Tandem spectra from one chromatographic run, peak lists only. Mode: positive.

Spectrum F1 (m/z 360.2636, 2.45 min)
peak_mz: [60.015,81.024,131.034,67.010,274.137,143.035,105.018,95.036,145.049,178.078,190.081,119.035,79.011,109.049,204.092,137.042,314.168,275.134,69.027,83.002,56.007,133.046]
RelativeIntensity: [100,27,22,19,17,17,16,15,14,14,14,13,13,11,10,10,10,8,8,7,7,7]

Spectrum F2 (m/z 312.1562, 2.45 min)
peak_mz: [60.055,79.056,116.046,163.137,227.090,83.047,143.081,123.091,107.081,141.074,148.089,144.084,67.050,91.052,55.053,69.066,196.124,183.115,171.120,169.104,208.116,55.016]
RelativeIntensity: [100,57,31,30,26,23,21,20,18,16,16,16,15,10,9,8,8,8,8,7,5,4]

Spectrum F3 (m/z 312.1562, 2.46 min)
peak_mz: [60.016,189.070,91.008,96.035,90.903,188.061,80.011,120.029,122.006,56.010,117.019,143.030,95.037,159.061,159.024,302.787,163.030,216.077,109.050,81.023,183.063,244.100]
RelativeIntensity: [100,26,23,19,18,17,16,16,15,15,15,14,14,14,13,13,13,12,12,12,11,10]

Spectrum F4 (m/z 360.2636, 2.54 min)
peak_mz: [60.015,274.137,131.037,145.050,69.026,232.116,133.049,129.018,275.137,67.011,157.051,260.105,169.048,107.034,197.079,143.033,91.007,178.078]
RelativeIntensity: [100,17,12,10,9,9,7,6,6,5,5,5,5,5,4,4,4,4]

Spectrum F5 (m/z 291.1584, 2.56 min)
peak_mz: [105.022,119.036,129.018,156.040,143.034,81.025,93.024,142.024,91.007,117.020,128.012,141.018,79.008,109.015,55.013,76.994,121.015,94.024,155.032,161.045,133.011,171.061]
RelativeIntensity: [100,71,69,67,61,49,45,44,44,44,40,40,40,39,39,31,30,30,29,27,25,25]

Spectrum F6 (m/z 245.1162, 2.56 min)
peak_mz: [91.007,105.020,141.018,79.010,76.993,143.031,128.012,154.027,156.042,142.024,107.036,129.018,55.013,131.035,54.978,52.999,115.005,127.002,155.032,119.035,116.014,145.011]
RelativeIntensity: [100,77,74,66,59,53,51,46,40,37,34,33,33,31,27,27,26,25,25,24,23,22]

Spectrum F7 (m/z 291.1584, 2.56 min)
peak_mz: [119.036,105.023,128.011,129.020,91.008,143.034,142.028,156.042,55.014,141.020,93.023,147.028,121.016,109.016,79.010,81.025,130.026,82.967,115.003,131.035,199.059,76.994]
RelativeIntensity: [100,87,83,80,74,72,63,60,59,44,44,40,37,33,33,30,30,29,28,26,26,25]

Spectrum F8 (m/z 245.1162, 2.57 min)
peak_mz: [91.008,141.017,79.008,105.021,76.994,129.017,127.001,128.010,68.989,103.004,54.977,143.031,67.011,142.025,147.024,116.011,68.954,117.021,156.039,131.034,155.031,52.998]
RelativeIntensity: [100,97,75,73,53,53,47,46,40,39,35,34,30,30,28,27,27,27,26,25,24,24]

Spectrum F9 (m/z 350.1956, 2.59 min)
peak_mz: [85.019,57.028,113.050,143.032,170.053,201.075,211.056,175.024,173.077,105.021,133.053,131.033,187.056,135.984,142.026,145.012,119.034,183.062,145.052,157.047,79.007,147.028]
RelativeIntensity: [100,43,39,36,28,27,26,26,25,24,24,22,22,21,20,16,16,16,16,15,14,13]

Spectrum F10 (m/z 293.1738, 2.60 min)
peak_mz: [151.060,105.022,91.007,79.009,131.034,55.014,135.031,93.024,123.029,68.989,81.023,117.023,107.038,115.005,133.050,76.997,119.037,108.986,109.015,171.027,57.028,56.992]
RelativeIntensity: [100,73,38,35,33,32,31,29,28,24,24,23,22,21,21,20,17,17,17,17,15,15]

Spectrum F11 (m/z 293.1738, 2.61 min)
peak_mz: [133.048,151.058,81.024,105.019,121.015,67.013,79.008,68.990,83.004,150.986,107.036,136.030,135.028,119.035,80.988,131.036,95.001,91.009,128.007,117.019,108.977,93.022]
RelativeIntensity: [100,82,74,74,67,61,57,55,52,48,38,37,36,36,35,33,29,28,28,27,27,24]

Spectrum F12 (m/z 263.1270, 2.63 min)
peak_mz: [91.007,55.014,76.994,105.020,81.025,119.033,68.990,95.037,118.030,93.021,117.019,137.044,143.032,67.012,79.006,128.015,97.021,129.018,122.021,116.012,107.000,142.026]
RelativeIntensity: [100,100,65,56,50,34,34,32,30,29,29,28,28,27,25,23,22,22,19,19,18,18]

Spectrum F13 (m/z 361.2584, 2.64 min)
peak_mz: [135.988,178.034,69.028,119.034,107.037,72.038,105.022,93.023,95.039,166.032,55.012,237.078,133.051,179.035,91.008,136.993,234.088,121.014,224.074,163.021,204.045,97.018]
RelativeIntensity: [100,47,37,34,31,29,29,27,26,23,21,20,20,17,16,15,15,15,15,15,15,14]

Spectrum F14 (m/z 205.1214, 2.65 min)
peak_mz: [91.008,129.019,79.010,115.005,76.994,55.016,107.002,67.011,66.000,130.027,81.024,119.036,105.020,117.019,132.038,106.023,119.022,110.048,131.036,144.040,103.005,145.048]
RelativeIntensity: [100,71,45,36,31,27,24,21,20,19,17,16,16,12,11,10,10,10,10,10,10,9]

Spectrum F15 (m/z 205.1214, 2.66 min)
peak_mz: [76.993,91.006,79.008,129.020,105.019,55.015,145.049,67.010,103.006,81.027,52.997,108.000,117.016,191.031,131.035,56.014,81.011,130.022,69.027,127.008,77.999,115.007]
RelativeIntensity: [100,100,57,54,53,50,38,34,29,26,23,23,23,22,21,19,19,19,19,18,17,16]

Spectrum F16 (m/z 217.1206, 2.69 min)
peak_mz: [91.007,117.020,76.994,79.009,119.037,128.011,105.021,115.004,129.019,142.025,56.993,116.008,141.019,133.051,92.010,64.996,107.037,145.011,143.033,157.011,54.001,68.991]
RelativeIntensity: [100,59,57,52,43,39,36,33,30,24,22,21,20,19,17,16,15,15,15,14,13,12]

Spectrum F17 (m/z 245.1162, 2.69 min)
peak_mz: [76.994,79.008,91.007,128.010,117.017,81.025,129.016,144.006,141.017,143.035,155.035,145.050,105.021,131.030,145.011,115.004,119.036,120.973,167.032,169.009,107.039,183.025]
RelativeIntensity: [100,92,87,64,54,50,49,43,42,39,37,36,35,32,31,29,29,29,28,27,27,26]

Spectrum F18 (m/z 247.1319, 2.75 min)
peak_mz: [91.007,119.035,105.020,79.009,117.022,93.022,76.993,130.023,67.013,69.026,159.061,116.012,64.996,131.035,81.025,108.037,157.046,54.977,145.045,129.018,128.011,127.002]
RelativeIntensity: [100,48,44,33,30,17,17,14,14,14,12,12,12,11,11,11,11,10,10,10,9,9]

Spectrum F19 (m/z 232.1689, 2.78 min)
peak_mz: [95.997,81.025,67.012,68.009,95.037,83.997,91.010,107.033,97.000,82.026,110.014,143.032,131.031,129.020,119.037,64.997,52.999,55.013,163.924,93.023,146.042,91.999]
RelativeIntensity: [100,31,23,15,13,12,8,8,8,7,7,7,7,7,7,6,5,5,5,5,5,5]

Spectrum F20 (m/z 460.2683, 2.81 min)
peak_mz: [119.037,135.029,107.036,120.041,68.989,83.003,110.995,123.068,80.988,105.021,84.983]
RelativeIntensity: [100,40,18,13,10,7,6,5,5,5,4]

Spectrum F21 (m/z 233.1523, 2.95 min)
peak_mz: [91.007,95.039,67.013,119.034,79.009,105.019,130.025,145.049,81.027,131.036,117.020,92.015,129.016,55.014,123.037,133.017,54.976,103.006,81.983,115.001,153.015,78.000]
RelativeIntensity: [100,86,72,68,65,48,46,46,44,43,36,33,32,31,27,26,25,25,25,23,21,20]

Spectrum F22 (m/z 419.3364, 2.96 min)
peak_mz: [286.162,150.039,345.214,192.058,114.053,149.054,346.211,189.046,222.092,123.069,149.082,121.050,287.164,81.024,206.098,164.053,107.036,328.179,147.061,122.010,107.994,206.075]
RelativeIntensity: [100,93,86,62,50,40,30,28,28,28,28,25,24,23,20,20,19,18,16,16,16,15]

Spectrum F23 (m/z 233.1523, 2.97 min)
peak_mz: [91.007,76.993,81.022,79.009,93.022,67.012,105.021,143.037,159.031,145.051,107.037,64.995,55.014,52.999,121.019,68.987,129.018,118.021,141.018,81.983,149.010,158.053]
RelativeIntensity: [100,64,60,52,46,46,46,31,27,25,24,20,20,19,19,18,17,16,15,13,13,13]

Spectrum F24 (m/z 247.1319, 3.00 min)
peak_mz: [123.030,119.035,91.008,105.022,79.009,95.038,76.993,124.032,108.007,80.988,129.018,121.053,55.014,67.013,117.020,107.001,142.024,115.003,128.011,103.008,54.976,69.028]
RelativeIntensity: [100,59,45,39,31,31,30,21,20,20,19,17,17,17,15,14,14,14,13,12,11,11]

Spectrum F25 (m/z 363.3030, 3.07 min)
peak_mz: [69.026,81.024,55.014,95.037,237.108,93.021,157.049,67.011,183.064,107.037,155.030,109.054,105.021,117.022,56.016,131.033,136.022,60.003,129.015]
RelativeIntensity: [100,52,33,12,11,11,10,9,9,8,8,7,7,6,6,5,4,4,4]

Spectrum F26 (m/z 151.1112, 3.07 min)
peak_mz: [76.994,91.009,54.979,81.023,79.010,52.998,105.020,64.996,115.005,55.015,50.984,121.015,93.992,68.012,107.000,117.017,78.000,135.029,106.022,57.894,92.009,127.003]
RelativeIntensity: [100,59,35,24,24,20,19,19,17,15,15,13,12,11,11,8,8,7,7,7,7,5]

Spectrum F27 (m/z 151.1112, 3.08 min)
peak_mz: [91.007,55.014,52.999,76.993,64.994,67.011,50.983,79.012,103.005,92.014,118.021,80.990,96.033,106.028,117.019,93.021,77.999,94.001,69.027,107.004,81.998]
RelativeIntensity: [100,51,51,48,24,24,23,23,21,19,16,14,12,12,12,11,10,10,8,8,6]

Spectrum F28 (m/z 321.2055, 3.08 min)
peak_mz: [91.008,151.058,121.016,107.037,81.025,147.066,105.021,150.988,79.011,123.028,57.028,80.989,109.050,93.022,69.028,119.035,117.022,135.030,121.050,161.043,76.994,158.055]
RelativeIntensity: [100,83,69,68,58,52,50,47,45,45,43,35,34,33,29,28,26,25,25,24,22,22]

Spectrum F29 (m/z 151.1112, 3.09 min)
peak_mz: [76.994,91.007,50.984,101.997,79.009,117.019,64.996,54.001,53.001,92.008,55.015,68.991,93.021,115.005,80.012,103.011,95.003,105.011,65.999,109.050,127.003,118.021]
RelativeIntensity: [100,43,25,22,20,17,17,13,13,12,10,10,9,9,8,8,8,8,8,7,6,6]

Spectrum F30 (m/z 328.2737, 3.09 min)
peak_mz: [60.014,105.021,91.007,81.025,95.037,67.012,79.007,93.023,119.035,131.036,55.017,129.017,143.033,145.051,103.005,147.065,187.093,69.026,159.984,107.034,57.030,146.051]
RelativeIntensity: [100,28,24,18,18,18,18,15,13,13,11,11,10,9,7,7,6,6,6,6,6,6]

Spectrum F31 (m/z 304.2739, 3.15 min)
peak_mz: [105.020,60.014,119.036,133.049,91.006,57.029,147.062,93.023,83.039,81.026,69.024,56.008,217.140,79.007,55.014,132.039,80.011,245.169,120.035,92.013,161.074,171.060]
RelativeIntensity: [100,57,36,34,27,21,16,14,14,12,10,10,7,6,6,6,6,5,5,5,5,4]

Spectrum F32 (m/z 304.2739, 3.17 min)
peak_mz: [60.015,105.021,119.037,55.014,95.040,133.053,57.029,91.007,147.066,69.026,81.025,67.010,93.021,79.010,71.042,144.035,61.010,108.032,54.977,108.044,203.124,194.071]
RelativeIntensity: [100,42,24,22,19,19,18,18,12,11,10,10,10,9,6,6,6,5,5,5,5,4]

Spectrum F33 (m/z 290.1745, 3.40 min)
peak_mz: [69.027,93.022,105.021,79.009,95.039,81.024,91.007,107.037,80.005,107.997,131.034,55.015,122.008,106.027,143.030,68.990,57.029,119.034,146.049,164.050,71.002,136.028]
RelativeIntensity: [100,82,71,70,62,60,53,51,39,39,35,28,28,28,28,27,27,27,23,20,18,17]

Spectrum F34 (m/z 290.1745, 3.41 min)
peak_mz: [105.023,81.024,119.035,107.994,80.006,67.012,79.009,107.036,69.026,121.052,122.013,108.035,96.033,93.024,108.978,91.006,68.006,114.006,164.052,133.049,82.966,95.037]
RelativeIntensity: [100,99,95,79,72,62,62,59,55,53,51,45,44,44,41,40,40,39,36,34,33,32]

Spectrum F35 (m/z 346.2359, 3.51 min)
peak_mz: [122.009,244.115,81.025,123.066,96.982,153.996,95.038,107.037,95.999,67.013,105.019,94.019,133.049,91.007,107.994,173.078,57.029,215.090,55.015,245.118,126.004,96.034]
RelativeIntensity: [100,56,47,34,34,33,28,25,25,23,22,20,20,17,16,15,14,13,13,12,12,11]

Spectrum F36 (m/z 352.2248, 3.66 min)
peak_mz: [105.022,79.009,91.008,107.035,131.034,81.026,106.024,67.012,103.008,133.012,133.051,183.025,119.036,129.017]
RelativeIntensity: [100,20,15,12,9,8,8,6,6,5,5,4,4,4]

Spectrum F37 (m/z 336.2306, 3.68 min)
peak_mz: [105.066,81.067,110.058,200.098,214.125,95.082,106.069,123.116,107.080,135.112]
RelativeIntensity: [100,15,14,10,10,9,9,7,7,7]

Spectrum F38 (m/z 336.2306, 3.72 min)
peak_mz: [105.022,81.025,123.067,95.040,200.052,67.012,106.024,107.040]
RelativeIntensity: [100,29,14,7,7,6,5,5]

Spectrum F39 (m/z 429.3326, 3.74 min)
peak_mz: [69.026,95.040,55.015,93.022,83.040,81.025,145.052,97.053,133.051,135.066,159.064,105.019,107.037,67.011,173.044,57.030,161.041,147.065,121.052,109.054,143.034,123.064]
RelativeIntensity: [100,72,71,61,51,51,46,43,43,38,37,36,36,33,33,32,31,31,30,30,30,29]

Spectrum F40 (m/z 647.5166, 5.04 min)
peak_mz: [647.518,79.011,87.041,146.106,187.079,107.087,147.077,99.078,122.102,155.104,69.068,85.101,203.138,111.078,101.057,117.093,252.132,57.068,168.052,71.082,513.382,352.300]
RelativeIntensity: [100,4,3,3,3,3,3,3,3,3,3,2,2,2,2,2,2,2,2,2,2,2]

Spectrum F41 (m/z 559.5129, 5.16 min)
peak_mz: [559.516,104.999,121.118,151.110,227.024,94.061,181.071,215.155,281.346,281.307,416.245,133.100,227.201,515.343,150.087,97.106,410.305,457.423,516.317,95.086,308.310,515.312]
RelativeIntensity: [100,7,7,6,5,5,4,4,4,3,3,3,2,2,2,2,2,2,2,1,1,1]

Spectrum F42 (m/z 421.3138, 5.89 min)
peak_mz: [376.253,57.070,302.182,293.193,377.262,275.169,292.203,303.186,218.127,126.056,228.987,209.124,294.183,240.147,73.026,67.051,378.260,173.087,210.112,164.112,210.132,275.886]
RelativeIntensity: [100,88,46,45,31,27,26,24,23,19,15,13,13,11,9,7,6,6,6,6,5,5]

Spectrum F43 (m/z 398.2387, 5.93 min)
peak_mz: [398.235,70.037,218.105,136.122,134.062,295.193,384.231,213.084,216.179,91.060,221.078,86.001]
RelativeIntensity: [100,31,29,26,20,19,15,14,14,10,9,3]

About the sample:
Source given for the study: Marine sponges, algae and tunicates
Study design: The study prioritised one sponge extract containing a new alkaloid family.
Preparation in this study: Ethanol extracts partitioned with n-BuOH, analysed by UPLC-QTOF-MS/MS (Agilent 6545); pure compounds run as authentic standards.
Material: marine sponge n-BuOH extract
Method: UPLC-QTOF MS/MS, Agilent 6545
Extract: n-BuOH partition of EtOH extract
Project: Marine Specimens Lab
